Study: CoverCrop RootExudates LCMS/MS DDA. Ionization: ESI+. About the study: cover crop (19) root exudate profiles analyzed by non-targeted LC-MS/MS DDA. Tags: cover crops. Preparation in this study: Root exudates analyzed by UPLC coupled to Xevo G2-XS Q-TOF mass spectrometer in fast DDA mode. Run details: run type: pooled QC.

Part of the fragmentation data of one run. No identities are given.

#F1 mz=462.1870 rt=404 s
m/z = 207.0621; 207.0718; 247.0994; 98.0255; 462.1825; 189.0601; 180.0702; 149.0278; 114.0930; 290.2220; 230.1286; 180.0972; 193.1309; 112.1120; 256.1627; 341.2582; 248.1018; 215.1340; 189.0480; 445.3069; 107.0919; 292.1563; 216.0595; 305.0666; 175.0354; 227.8564; 339.1774; 274.7346
Rel. Int. = 999; 654; 641; 440; 330; 308; 293; 285; 263; 256; 253; 248; 248; 245; 242; 236; 191; 182; 182; 167; 162; 162; 156; 154; 151; 148; 148; 145

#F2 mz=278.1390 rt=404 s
m/z = 150.0916; 201.0467; 260.1650; 232.1698; 178.0877; 151.0942; 218.1586; 136.0733; 261.1685; 107.0862; 233.1759
Rel. Int. = 999; 259; 91; 78; 54; 50; 29; 21; 16; 12; 11

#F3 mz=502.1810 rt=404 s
m/z = 403.0988; 331.1152; 404.1023; 332.1192; 444.1650; 305.1082; 305.0938; 288.1628; 265.1060; 220.0958; 192.0964; 207.0641; 112.1182; 229.0526; 402.0936; 345.0630; 279.1241; 297.9294; 398.1620; 149.0280; 100.1131; 395.1788; 332.1412
Rel. Int. = 999; 594; 123; 86; 81; 69; 47; 28; 27; 25; 25; 25; 22; 21; 18; 17; 15; 15; 14; 14; 13; 13; 13

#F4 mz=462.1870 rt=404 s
m/z = 207.0669; 149.0258; 247.0957; 189.0531; 180.1028; 190.1243; 248.1025; 256.1610; 363.1129; 346.1401; 174.0736; 98.0955; 238.1544; 288.1630; 229.0459; 213.2013; 98.0213; 170.1221; 248.0625; 208.0668; 257.1611; 247.1103; 108.0443; 445.2528; 83.0885; 231.1130; 236.1321; 116.0331
Rel. Int. = 999; 778; 757; 663; 549; 502; 477; 476; 424; 289; 283; 277; 260; 242; 231; 228; 222; 219; 205; 196; 196; 195; 193; 191; 185; 182; 176; 173

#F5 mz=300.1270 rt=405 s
m/z = 218.1555; 230.1191; 143.0838; 154.0675; 282.1424; 149.0257; 185.1328; 134.0223; 208.0791; 219.1137; 202.2109; 173.0988; 171.1061; 283.0581; 91.0534; 115.0520; 225.0581; 150.0497; 109.0624; 148.0764; 155.1296; 254.0569; 270.0747; 137.0995; 187.0919; 283.1765; 145.1054; 204.0914
Rel. Int. = 999; 687; 617; 492; 375; 351; 351; 312; 312; 305; 281; 276; 265; 265; 258; 258; 250; 234; 219; 219; 219; 219; 219; 207; 203; 195; 187; 187

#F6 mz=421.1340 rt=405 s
m/z = 149.0243; 207.0698; 189.0541; 277.0724; 403.1487; 404.2443; 139.0798; 239.1327; 148.1306; 149.0146; 186.1164; 404.1562; 228.1672; 259.0952; 238.2145; 346.1935; 247.0959; 187.0876; 141.0236; 190.0551; 145.1118; 340.1720; 190.0639; 404.3112; 277.1027; 282.0834; 304.1870; 403.2997
Rel. Int. = 999; 823; 807; 801; 590; 390; 315; 288; 285; 280; 240; 229; 198; 192; 183; 178; 173; 169; 161; 160; 155; 155; 147; 144; 141; 138; 135; 130

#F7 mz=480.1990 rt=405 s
m/z = 265.1095; 207.0666; 149.0249; 256.1566; 288.1576; 266.1098; 180.1087; 247.0960; 170.1170; 230.1155; 228.1619; 157.0585; 189.0532; 98.0260; 332.2007; 198.1142; 194.0724; 230.1281; 462.2975; 181.1051; 174.0714; 327.2917; 98.0211; 197.0524; 236.1366; 114.1049; 233.0907; 364.1315
Rel. Int. = 999; 667; 248; 218; 195; 127; 116; 105; 101; 99; 93; 86; 84; 73; 71; 59; 58; 57; 52; 51; 50; 50; 48; 48; 47; 46; 46; 46

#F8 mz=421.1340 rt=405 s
m/z = 403.1550; 189.0575; 277.0698; 149.0303; 149.0211; 207.0667; 107.0907; 375.1819; 319.1568; 363.1370; 247.1011; 207.0583; 270.1855; 157.0509; 230.1540; 234.9841; 238.2225; 168.0653; 362.1801; 296.2070; 124.0495; 209.1666; 228.1554; 175.0465; 322.2507; 323.1535; 404.1548; 404.2504
Rel. Int. = 999; 631; 624; 448; 442; 278; 238; 237; 192; 192; 184; 181; 174; 169; 163; 153; 153; 150; 150; 148; 142; 140; 137; 131; 124; 124; 124; 124

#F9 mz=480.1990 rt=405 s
m/z = 265.1081; 207.0654; 149.0227; 288.1621; 256.1554; 180.1016; 462.2126; 228.1577; 247.1033; 170.1174; 230.1147; 100.1141; 98.0269; 189.0503; 463.2001; 238.0942; 208.0737; 404.1756; 228.1732; 116.0431; 238.1445; 364.1543; 157.0492; 81.0717; 186.1117; 463.2203; 230.1243; 145.1113
Rel. Int. = 999; 992; 471; 421; 358; 209; 198; 194; 178; 159; 156; 148; 139; 116; 114; 105; 97; 90; 80; 71; 70; 70; 67; 66; 64; 63; 62; 61

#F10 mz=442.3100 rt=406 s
m/z = 117.0927; 131.0897; 145.0572; 407.1573; 166.1224; 237.2178; 227.1067; 107.0875; 115.0770; 242.0884; 425.2277; 144.1112; 305.1270; 197.0430; 291.8082; 224.1300; 241.1069; 263.0967; 113.1132; 187.1507; 59.0535; 192.0794; 339.1489; 360.1714; 384.1853; 384.9024; 150.0285; 368.1545
Rel. Int. = 999; 307; 299; 289; 269; 256; 249; 235; 224; 206; 181; 180; 177; 170; 170; 166; 166; 162; 159; 159; 155; 152; 152; 148; 148; 144; 141; 141

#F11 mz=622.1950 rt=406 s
m/z = 207.0653; 265.1060; 149.0250; 208.0682; 587.1684; 157.0502; 208.0755; 287.1739; 413.1296; 266.1133; 381.1195; 532.2167; 439.1587; 588.1981; 604.3049; 260.0465; 506.1998; 335.1176; 622.2010; 604.3501; 271.1938; 362.1840; 393.1613; 619.8231; 422.1635; 266.1028; 321.0824; 508.0682
Rel. Int. = 999; 547; 184; 126; 109; 88; 49; 44; 42; 42; 40; 40; 34; 34; 33; 29; 28; 28; 27; 26; 26; 25; 25; 23; 22; 20; 20; 20

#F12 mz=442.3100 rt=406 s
m/z = 117.0921; 59.0494; 280.1281; 316.1928; 148.1283; 247.2254; 344.1957; 209.1642; 149.0210; 425.2022; 339.1701; 361.1662; 366.1119; 439.8252; 152.0356; 338.0989; 360.2231; 145.1048; 149.0287; 343.2105; 247.0968; 424.2075; 271.1568; 338.1672; 175.1313; 318.9733; 251.0719; 304.1235
Rel. Int. = 999; 845; 735; 573; 544; 544; 507; 463; 432; 397; 382; 382; 375; 375; 367; 367; 367; 360; 346; 345; 338; 338; 323; 289; 287; 287; 279; 279

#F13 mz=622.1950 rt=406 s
m/z = 207.0649; 265.1055; 149.0247; 587.1737; 208.0667; 381.1208; 157.0534; 414.1208; 98.1037; 189.0507; 525.1315; 355.0777; 483.1408; 266.1105; 421.1669; 588.1754; 413.1154; 281.0831; 335.1119; 421.1445; 579.2838; 422.1607; 450.0139; 502.6061; 622.1881; 150.0281; 157.0458; 298.0956
Rel. Int. = 999; 528; 175; 163; 93; 77; 57; 55; 52; 48; 48; 47; 47; 42; 41; 41; 40; 40; 38; 37; 36; 36; 35; 35; 33; 32; 31; 31

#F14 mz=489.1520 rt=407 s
m/z = 149.0235; 265.1087; 207.0648; 266.1127; 150.0253; 189.0566; 241.1761; 360.8604; 296.7620; 208.0743; 489.1568; 339.1799; 114.0909; 150.0349; 272.1042; 407.1914; 182.1287; 268.2111; 359.1315; 242.1543; 229.0765; 172.1285; 320.2309; 161.0612; 370.1742; 446.2223; 149.0539; 166.1207
Rel. Int. = 999; 732; 498; 119; 43; 34; 32; 30; 28; 23; 21; 20; 20; 20; 20; 19; 19; 18; 18; 17; 15; 14; 14; 13; 13; 13; 13; 13

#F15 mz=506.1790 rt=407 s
m/z = 265.1070; 207.0654; 149.0231; 266.1106; 208.0699; 189.0551; 150.0284; 266.1230
Rel. Int. = 999; 467; 467; 101; 42; 30; 29; 19

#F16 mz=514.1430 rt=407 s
m/z = 265.1122; 267.1131; 266.1119; 149.0245; 268.1130; 266.1233; 150.0250; 268.1263; 207.0678; 289.1019; 208.0665; 149.0164; 208.0773; 151.0278; 250.0484; 269.1206; 209.0746; 393.1583; 152.0288; 288.0925; 473.2208; 265.0893; 496.1975; 150.0362; 248.0642; 209.0654; 204.9792; 103.0643
Rel. Int. = 999; 979; 966; 542; 440; 263; 234; 201; 181; 145; 140; 127; 118; 109; 94; 88; 88; 86; 79; 76; 73; 71; 70; 66; 64; 62; 60; 59

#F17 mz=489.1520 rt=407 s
m/z = 149.0233; 207.0658; 265.1066; 150.0283; 266.1110; 208.0671; 100.1129; 208.0832; 189.0591; 472.2746; 135.1267; 189.0509; 202.1214; 191.0722; 173.0704; 391.3254; 264.0651; 412.1768; 112.1138; 114.0916; 306.2486; 403.6821; 376.7064; 390.2277; 338.2933; 414.1204; 250.1549; 95.0577
Rel. Int. = 999; 707; 575; 99; 81; 44; 24; 22; 22; 20; 20; 19; 17; 17; 16; 16; 16; 15; 14; 13; 13; 13; 12; 12; 12; 12; 12; 12

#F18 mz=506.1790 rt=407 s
m/z = 265.1066; 149.0232; 207.0650; 266.1107; 208.0695; 189.0543; 150.0232; 263.0234
Rel. Int. = 999; 535; 527; 103; 43; 23; 14; 14

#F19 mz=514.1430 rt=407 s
m/z = 266.1125; 268.1142; 265.1059; 267.1140; 208.0680; 149.0237; 207.0662; 209.0691; 151.0321; 288.0901; 150.0271; 209.0811; 268.1314; 290.0935; 152.0373; 289.0924; 287.0933; 249.0650; 161.0609; 210.0720; 190.0551; 250.0704; 149.0323; 247.0564; 150.0354; 288.1057; 290.1126; 188.1452
Rel. Int. = 999; 784; 781; 769; 396; 327; 323; 226; 182; 158; 155; 112; 103; 86; 81; 78; 77; 75; 69; 65; 65; 64; 64; 61; 58; 55; 55; 48

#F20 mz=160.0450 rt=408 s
m/z = 117.0580; 115.0537; 145.0534; 129.0591; 91.0539; 128.0487; 90.0454; 102.0464; 89.0387; 143.0466; 144.0832; 101.0380; 118.0701; 101.0455; 143.0542; 130.0591; 116.0500; 102.0569; 144.0434; 105.0699; 90.0544; 78.0504; 103.0537; 77.0395; 118.0616; 130.0676; 105.0625; 118.0557
Rel. Int. = 999; 510; 289; 237; 111; 107; 105; 100; 95; 68; 68; 51; 43; 41; 40; 40; 39; 36; 30; 30; 28; 27; 27; 23; 19; 19; 18; 18

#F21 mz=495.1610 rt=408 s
m/z = 265.1064; 207.0652; 149.0242; 266.1161; 271.1139; 189.0554; 454.1398; 231.0842; 271.1302; 195.1926; 114.0932; 112.1140; 231.0925; 161.0636; 483.4386; 373.1457; 243.0936; 124.1150; 431.1164; 455.1190; 285.1305; 289.1226; 208.0680; 284.1714; 438.1542; 163.1268; 294.2734; 385.1877
Rel. Int. = 999; 352; 224; 162; 139; 42; 37; 35; 32; 30; 28; 24; 24; 23; 23; 21; 21; 19; 19; 19; 18; 18; 18; 17; 16; 15; 15; 15

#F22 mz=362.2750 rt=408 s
m/z = 181.1370; 270.2435; 91.0526; 114.0883; 149.0276; 170.1526; 114.0965; 207.0706; 264.1877; 264.2039; 196.0868; 100.1080; 166.1204; 322.2377; 99.0557; 336.1595; 226.1222; 324.1542; 170.1470; 288.2202; 105.0772; 248.2063; 271.2455; 92.0569; 177.1054; 317.1708; 321.1349; 188.9284
Rel. Int. = 999; 518; 320; 253; 229; 213; 191; 157; 148; 139; 131; 118; 118; 116; 114; 108; 106; 102; 94; 91; 89; 89; 87; 85; 85; 85; 85; 81

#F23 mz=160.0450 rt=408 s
m/z = 117.0569; 117.0639; 115.0544; 89.0404; 129.0590; 145.0522; 102.0467; 90.0476; 145.0611; 101.0391; 128.0511; 116.0498; 102.0544; 144.0473; 91.0545; 132.0825; 102.0371; 128.0646; 129.0436; 143.0477; 77.0435; 118.0613; 118.0545; 146.0657; 103.0422; 75.0230; 144.0727; 105.0505
Rel. Int. = 999; 451; 430; 337; 272; 267; 214; 171; 99; 91; 91; 80; 65; 60; 52; 49; 42; 37; 36; 36; 35; 34; 33; 28; 27; 26; 26; 24

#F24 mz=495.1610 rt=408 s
m/z = 265.1099; 149.0230; 207.0668; 266.1111; 271.1148; 454.1198; 289.1265; 231.0835; 189.0610; 207.0847; 455.1231; 289.2411; 271.1250; 437.1366; 353.2419; 208.0721; 279.0772; 267.1259; 162.0645; 294.2841; 227.0761; 397.2074; 208.0641; 100.1141; 435.2315; 178.0321; 203.0549; 138.0565
Rel. Int. = 999; 352; 216; 120; 65; 60; 59; 45; 44; 34; 34; 31; 28; 28; 26; 26; 26; 26; 25; 24; 23; 23; 23; 21; 21; 20; 20; 19

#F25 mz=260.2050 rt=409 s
m/z = 178.1614; 105.0341; 188.1504; 135.1154; 161.0671; 218.1537; 176.1144; 133.0680; 188.1431; 174.1287; 134.0932; 176.1401; 119.0863; 160.1180; 217.1829; 149.1180; 189.1459; 190.1470; 246.1199; 161.0558; 105.0723; 93.0568; 106.0631; 173.0169; 189.1586; 179.1489; 148.1165; 116.9971
Rel. Int. = 999; 384; 220; 190; 185; 176; 169; 152; 129; 129; 118; 109; 106; 105; 102; 93; 93; 90; 84; 81; 76; 75; 75; 74; 70; 70; 68; 66

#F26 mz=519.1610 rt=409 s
m/z = 305.1001; 149.0262; 323.1563; 265.1158; 265.1024; 207.0746; 207.0636; 157.0820; 345.1498; 229.0513; 267.0260; 148.1330; 404.1010; 403.1084; 313.1239; 197.0427; 215.0887; 359.6761; 225.0788; 305.1210; 420.2151; 461.2347; 461.1311; 438.2131; 426.1792; 295.9902; 145.1084; 252.0507
Rel. Int. = 999; 261; 198; 181; 157; 127; 127; 113; 111; 106; 90; 72; 72; 69; 68; 59; 58; 51; 50; 49; 46; 45; 45; 44; 43; 42; 41; 41

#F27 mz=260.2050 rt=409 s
m/z = 161.0607; 178.1607; 105.0338; 133.0663; 115.0557; 160.1134; 129.0686; 115.0501; 117.0681; 146.0955; 174.1315; 216.1693; 218.1584; 106.0384; 247.1422; 105.0751; 133.0998; 161.0766; 203.1818; 103.0565; 205.0915; 176.1525; 218.1500; 150.0929; 79.0624; 177.1088; 161.1180; 217.1801
Rel. Int. = 999; 964; 883; 666; 439; 239; 199; 192; 189; 189; 189; 175; 171; 168; 157; 154; 151; 144; 142; 128; 116; 114; 110; 109; 107; 107; 99; 98

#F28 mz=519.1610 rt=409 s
m/z = 305.0995; 265.1058; 207.0757; 313.1236; 207.0610; 180.1105; 484.3013; 157.0845; 323.1505; 157.0494; 461.1496; 345.1353; 149.0270; 392.3474; 404.1010; 143.0542; 306.1111; 502.3730; 501.2780; 215.0933; 502.3087; 266.1120; 114.0916; 501.3063; 235.1371; 363.1530; 227.1141; 421.1367
Rel. Int. = 999; 318; 173; 141; 129; 124; 114; 114; 105; 89; 82; 71; 66; 62; 62; 60; 56; 52; 52; 51; 49; 48; 47; 46; 44; 39; 38; 38

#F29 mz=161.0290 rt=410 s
m/z = 115.0541; 77.0409; 105.0337; 105.0396; 115.0629; 89.0417; 143.0489; 144.0569; 117.0761; 116.0569; 130.0655; 117.0583; 128.0643; 145.0863; 91.0546; 116.0506; 128.0448; 147.0304; 143.0547; 93.0351; 133.0701; 106.0445; 65.0422; 105.0685; 145.0114; 116.0631; 103.0541; 131.0590
Rel. Int. = 999; 522; 337; 252; 252; 178; 126; 106; 88; 87; 80; 71; 69; 66; 65; 59; 57; 50; 48; 45; 36; 34; 31; 31; 31; 29; 27; 27

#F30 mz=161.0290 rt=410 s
m/z = 115.0554; 77.0392; 105.0330; 143.0482; 105.0400; 89.0386; 117.0643; 130.0681; 101.0436; 105.0712; 116.0564; 79.0548; 103.0547; 117.0740; 144.0515; 145.0625; 145.0887; 131.0612; 112.0206; 116.0635; 132.0923; 128.0570; 78.0368; 119.0710; 91.0566; 103.0623; 131.0863; 146.1025
Rel. Int. = 999; 553; 441; 309; 296; 197; 123; 89; 70; 68; 61; 55; 47; 45; 42; 42; 42; 40; 37; 34; 34; 34; 33; 33; 31; 30; 30; 30

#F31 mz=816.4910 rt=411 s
m/z = 816.4922; 133.0903; 799.4615; 133.0828; 177.1168; 89.0632; 209.1140; 800.4693; 175.0962; 799.4833; 265.1630; 165.0867; 89.0576; 517.3012; 664.5737; 117.0900; 429.2541; 701.2021; 253.1419; 165.0946; 219.1197; 281.1861; 587.1289; 799.2812; 265.1717; 800.4991; 121.0612; 397.1634
Rel. Int. = 999; 244; 184; 157; 148; 124; 112; 105; 94; 90; 90; 65; 54; 54; 49; 47; 46; 46; 44; 40; 39; 37; 37; 36; 36; 35; 33; 31

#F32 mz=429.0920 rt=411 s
m/z = 207.0664; 149.0242; 205.0508; 189.0587; 147.0071; 149.0354; 165.0258; 121.0319; 303.2166; 205.0641; 147.0167; 139.0866; 99.0914; 338.2375; 249.1426; 265.1256; 411.2943; 268.2049; 157.1409; 296.0703; 411.2098; 165.0183; 389.1415; 389.1940; 171.0929; 306.1104; 151.0449; 114.0911
Rel. Int. = 999; 618; 234; 184; 133; 128; 100; 82; 70; 62; 61; 55; 55; 54; 53; 52; 49; 47; 45; 45; 44; 43; 43; 40; 39; 39; 37; 36

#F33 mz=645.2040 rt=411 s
m/z = 157.0478; 207.0712; 207.0606; 215.0938; 265.1129; 149.0230; 265.1017; 175.0569; 157.0610; 417.8612; 158.0565; 208.0706; 606.8457; 439.1506; 147.0622; 266.1118; 149.0293; 564.2305; 162.0467; 441.1869; 544.1893; 135.0863; 184.1687; 198.1486; 268.2068; 636.4799; 431.2187; 196.1686
Rel. Int. = 999; 658; 506; 407; 355; 261; 241; 205; 204; 145; 135; 109; 103; 100; 93; 93; 90; 87; 75; 75; 75; 70; 67; 67; 67; 67; 66; 64

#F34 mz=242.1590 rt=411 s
m/z = 185.1162; 185.1288; 199.1357; 198.1253; 224.1440; 182.0947; 184.1101; 186.1221; 213.1507; 212.1448; 134.0607; 179.0869; 115.0484; 173.0684; 180.0830; 225.2119; 141.0665; 130.0593; 199.1269; 171.1030; 128.0642; 226.1160; 227.1623; 200.1075; 214.1674; 225.1450; 226.1709; 160.0813
Rel. Int. = 999; 675; 329; 224; 209; 158; 131; 120; 107; 105; 100; 99; 84; 82; 82; 82; 75; 73; 72; 69; 67; 67; 67; 65; 64; 62; 62; 58

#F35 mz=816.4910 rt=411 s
m/z = 816.4893; 799.4681; 133.0851; 177.1136; 121.0635; 510.1024; 798.4825; 800.4811; 131.0790; 209.1182; 87.0517; 165.0905; 530.3508; 800.4561; 397.2481; 131.0724; 254.1527; 135.0947; 165.1003; 235.1416; 777.2968; 323.1843; 193.1292; 353.2217; 529.3389; 308.2010; 481.2547; 746.3027
Rel. Int. = 999; 293; 288; 235; 82; 80; 74; 74; 64; 63; 59; 59; 54; 52; 50; 50; 49; 46; 45; 44; 44; 43; 41; 38; 36; 35; 35; 35

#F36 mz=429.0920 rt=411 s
m/z = 149.0246; 207.0643; 207.0767; 205.0496; 147.0073; 189.0556; 147.0149; 114.0935; 208.0702; 121.0279; 220.1984; 304.2278; 150.0221; 412.2039; 193.1242; 272.1656; 304.7626; 389.1953; 297.0343; 265.1098; 115.0517; 258.1151; 150.0301; 247.0955; 266.1250; 145.1053; 205.0602; 100.1082
Rel. Int. = 999; 713; 236; 194; 169; 149; 111; 90; 82; 80; 69; 66; 46; 42; 41; 40; 40; 40; 40; 38; 38; 38; 37; 37; 37; 36; 35; 35

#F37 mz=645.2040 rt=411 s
m/z = 157.0497; 207.0656; 215.0907; 265.1047; 149.0209; 265.1173; 149.0302; 439.1593; 161.0715; 166.1002; 266.1135; 584.8032; 208.0681; 641.3796; 587.3613; 175.0601; 233.1000; 284.2390; 228.1155; 121.0313; 636.2889; 127.0704; 546.2956; 250.0978; 645.1973; 114.0914; 161.0563; 324.7389
Rel. Int. = 999; 634; 499; 362; 312; 215; 127; 125; 122; 121; 114; 112; 91; 90; 86; 83; 83; 83; 79; 72; 72; 69; 67; 66; 65; 65; 63; 62

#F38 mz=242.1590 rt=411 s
m/z = 185.1200; 184.1133; 186.1245; 199.1324; 199.1400; 170.0957; 182.1082; 198.1221; 156.0783; 224.1542; 213.1612; 228.0822; 224.1440; 91.0532; 197.1490; 214.1465; 227.0866; 200.1432; 141.0748; 171.1041; 157.0884; 186.1396; 212.1439; 215.9841; 237.1025; 129.0644; 145.0696; 213.1669
Rel. Int. = 999; 188; 159; 151; 127; 107; 89; 73; 72; 71; 68; 62; 58; 51; 51; 50; 50; 48; 44; 40; 39; 39; 38; 36; 35; 33; 30; 30

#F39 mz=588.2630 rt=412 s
m/z = 100.1116; 207.0629; 101.1153; 149.0200; 588.2708; 265.1074; 278.9971; 263.0254; 279.0291; 220.9513; 248.0981; 83.0821; 208.0608; 336.1349; 460.1293; 460.8904; 198.1557; 313.2054; 350.2861; 260.1207; 83.0875; 506.3431; 572.1286; 577.1957; 354.6880; 323.2465; 515.6637; 99.0052
Rel. Int. = 999; 227; 202; 196; 194; 185; 147; 117; 112; 94; 77; 75; 73; 68; 65; 63; 59; 58; 58; 56; 55; 55; 55; 55; 50; 49; 49; 48

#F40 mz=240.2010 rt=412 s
m/z = 211.1355; 210.1235; 210.1313; 224.1440; 95.0847; 197.1200; 196.1236; 197.1299; 225.1420; 182.0998; 83.0868; 109.1020; 81.9832; 225.1113; 159.0170; 67.0589; 80.0129; 129.0706; 184.1118; 109.0964; 185.1221; 158.0942; 143.0829; 110.1079; 57.0654; 141.0694; 198.0770; 138.0598
Rel. Int. = 999; 792; 654; 390; 368; 350; 276; 271; 223; 221; 211; 197; 187; 187; 183; 182; 167; 162; 162; 160; 158; 154; 126; 122; 114; 114; 114; 110

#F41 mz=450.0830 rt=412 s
m/z = 207.0675; 149.0235; 352.9971; 411.0381; 204.9836; 189.0566; 297.0407; 353.0100; 265.1105; 355.0854; 353.9967; 208.0660; 412.0577; 412.0426; 393.0262; 355.0042; 121.0307; 209.0715; 201.0156; 324.9792; 354.0078; 158.9850; 245.0314; 414.1399; 263.0910; 150.0265; 336.9999; 413.1220
Rel. Int. = 999; 970; 964; 536; 334; 299; 275; 268; 263; 97; 93; 75; 63; 62; 55; 49; 43; 41; 38; 34; 32; 32; 31; 31; 31; 31; 30; 30

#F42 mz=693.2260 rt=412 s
m/z = 264.0631; 479.1555; 479.1237; 207.0673; 469.0867; 235.0440; 265.1064; 207.0572; 480.1615; 519.1851; 358.2357; 501.8291; 638.4885; 660.3006; 161.0370; 403.1009; 588.4552; 249.0990; 609.2310; 215.0949; 509.5252; 520.2050; 469.1986; 401.1699; 450.2471; 159.0625; 413.1243; 469.0575
Rel. Int. = 999; 672; 228; 162; 156; 137; 131; 130; 100; 99; 98; 96; 96; 86; 84; 83; 80; 74; 74; 73; 69; 69; 68; 67; 65; 61; 59; 56

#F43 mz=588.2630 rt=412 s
m/z = 100.1110; 207.0647; 100.1173; 460.3895; 514.1905; 158.0544; 83.0916; 422.1701; 73.0286; 112.1114; 278.9980; 571.2698; 321.1021; 516.9069; 553.2478; 425.3170; 149.0233; 224.0324; 365.1246; 414.1172; 484.1142; 579.3177; 468.3882; 310.2367; 218.1488; 368.7921; 472.1663; 478.0413
Rel. Int. = 999; 505; 366; 175; 149; 125; 117; 117; 112; 109; 105; 97; 91; 90; 90; 81; 79; 79; 79; 79; 77; 76; 74; 73; 69; 69; 69; 69

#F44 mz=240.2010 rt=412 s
m/z = 210.1298; 211.1356; 170.1021; 185.1273; 225.1149; 182.1026; 158.0953; 197.1266; 166.0791; 196.1119; 194.1001; 198.1220; 224.1442; 187.1135; 85.1041; 115.0615; 224.0381; 67.0572; 71.0829; 145.0644; 198.0722; 226.1535; 196.1222; 182.0944; 170.0904; 135.0518; 167.1290; 191.0880
Rel. Int. = 999; 654; 446; 375; 280; 232; 192; 192; 189; 177; 123; 123; 114; 103; 98; 97; 94; 92; 89; 86; 83; 74; 71; 71; 69; 69; 69; 69

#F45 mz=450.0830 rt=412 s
m/z = 352.9974; 149.0242; 207.0659; 411.0384; 265.1113; 204.9812; 297.0413; 354.0021; 189.0553; 355.0828; 412.0435; 150.0286; 208.0678; 121.0264; 354.0145; 121.0405; 300.0427; 356.0834; 393.0265; 309.0093; 298.0437; 188.9852; 245.0157; 266.1100; 411.0661; 394.0439; 368.9742; 263.0975
Rel. Int. = 999; 922; 768; 489; 224; 213; 176; 142; 114; 109; 69; 65; 64; 52; 43; 41; 41; 39; 35; 35; 33; 30; 26; 26; 23; 22; 22; 22

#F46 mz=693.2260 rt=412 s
m/z = 264.0679; 469.0842; 264.0593; 207.0679; 340.0577; 403.1067; 539.2276; 479.1490; 454.3506; 642.5190; 256.2142; 305.1876; 479.1766; 352.9954; 479.1165; 274.0809; 574.2990; 157.0481; 614.8408; 424.0988; 521.0799; 310.1808; 470.3196; 265.1042; 470.1741; 618.4330; 675.3820; 372.2810
Rel. Int. = 999; 840; 547; 310; 176; 165; 165; 159; 154; 135; 129; 120; 109; 101; 101; 99; 96; 90; 90; 88; 88; 86; 86; 81; 79; 79; 79; 77

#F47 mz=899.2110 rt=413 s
m/z = 899.2072; 469.0810; 470.0906; 881.1978; 352.9974; 411.0460
Rel. Int. = 999; 159; 29; 14; 12; 7

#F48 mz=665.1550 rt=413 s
m/z = 469.0801; 207.0655; 265.1079; 413.1224; 470.0848; 149.0244; 355.0819; 450.1069; 617.0991; 414.1271; 411.0387; 208.0691; 266.1183; 471.0903; 352.9979; 266.1057; 356.0839; 189.0540; 487.0919; 297.0422; 618.1048; 635.1161; 412.0797; 412.0459; 415.1316; 367.0884; 559.0541; 329.0682
Rel. Int. = 999; 487; 403; 248; 206; 155; 147; 107; 68; 59; 59; 39; 39; 31; 30; 22; 20; 20; 17; 16; 16; 13; 12; 11; 11; 11; 11; 11

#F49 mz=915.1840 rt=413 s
m/z = 485.0532; 897.1663; 915.1833; 839.1221; 898.1703; 413.1259; 427.0121; 486.0560; 487.0551; 840.1292; 368.9701; 207.0662; 484.0459; 414.1234; 838.1294; 487.0744; 899.1517; 781.0712; 247.1055; 838.0934; 432.2501; 484.0722; 428.0132; 896.1578; 207.0766
Rel. Int. = 999; 600; 312; 238; 215; 186; 179; 146; 90; 78; 63; 39; 38; 27; 24; 19; 14; 13; 13; 13; 13; 11; 11; 11; 10

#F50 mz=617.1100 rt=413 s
m/z = 469.1110; 237.0766; 425.0859; 407.0740; 277.0696; 193.0520; 470.1146; 238.0788; 426.0914; 408.0799; 149.0267; 233.0405; 277.0900; 215.0419
Rel. Int. = 999; 615; 587; 273; 221; 181; 170; 86; 84; 75; 38; 34; 21; 21

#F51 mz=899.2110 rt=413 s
m/z = 899.2067; 469.0800; 470.0847; 881.1996; 882.1967; 675.1377
Rel. Int. = 999; 173; 21; 7; 6; 5
